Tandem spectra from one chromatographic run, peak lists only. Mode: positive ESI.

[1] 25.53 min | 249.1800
115.0757 8
118.0780 16
150.0676 14
160.1247 11
161.0961 100
176.1196 19

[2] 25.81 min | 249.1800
115.0757 9
118.0780 17
150.0676 14
160.1247 11
161.0961 100
176.1196 19

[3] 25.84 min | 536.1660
91.0579 5
149.0450 9
167.0555 27
223.0636 5
239.0948 8
258.1103 4
281.0507 10
299.0616 100
300.0613 4
344.9764 11
359.0284 13
415.0365 24

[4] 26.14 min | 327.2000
98.9846 100
154.1225 9
171.1492 9
174.9922 34
187.1119 6
221.1325 8
239.1429 8
253.1586 10
263.1794 6
267.1376 8
267.1740 9
281.1895 9
283.1686 6
291.1742 20
299.2005 6
309.1480 12
309.1849 29
327.1954 51

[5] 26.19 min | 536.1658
91.0579 5
149.0449 9
167.0555 23
221.0845 5
223.0635 6
239.0946 8
281.0509 11
299.0616 100
300.0622 6
344.9763 9
359.0283 10
415.0366 25

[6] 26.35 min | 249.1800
118.0780 17
150.0676 14
160.1247 11
161.0961 100
176.1196 19

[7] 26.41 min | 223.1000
149.0232 100
162.1105 5
177.0546 51
180.1212 11
223.0963 11

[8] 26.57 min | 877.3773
112.0758 5
124.8636 5
154.1137 5
192.0394 6
239.1393 7
267.1334 37
276.9180 5
431.6719 5
486.7753 5
565.2442 6
575.2296 18
593.2394 91
594.2419 5
611.2527 11
760.3887 6
831.3627 6
859.3664 7
877.3765 100

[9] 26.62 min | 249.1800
118.0779 16
150.0675 15
160.1246 12
161.0960 100
176.1196 19

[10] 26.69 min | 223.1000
149.0232 100
162.1105 8
177.0546 54
180.1212 16
205.0859 5
223.0963 17

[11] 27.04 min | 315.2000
91.0547 100
92.0581 54
149.0234 42
150.0267 34
169.0495 9
187.1116 5
213.1273 6
228.0653 6
254.1621 5
258.0873 14
272.1030 4
279.1743 12
283.0824 33
297.1848 13
315.1959 27

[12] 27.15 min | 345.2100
183.1169 10
221.1324 9
225.1273 18
239.1429 10
253.1586 15
267.1743 22
281.1537 12
281.1898 11
283.1691 11
285.1485 11
285.1848 16
291.1743 18
299.1642 13
301.1797 100
309.1848 28
327.1599 10
327.1953 57
345.2056 27

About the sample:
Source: Aspergillus nidulans
Mass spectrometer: Q Exactive
Preparation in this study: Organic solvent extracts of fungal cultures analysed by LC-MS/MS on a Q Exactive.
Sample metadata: genotype: wild type; strain: FGSC A4; extract: organic solvent extract
Study: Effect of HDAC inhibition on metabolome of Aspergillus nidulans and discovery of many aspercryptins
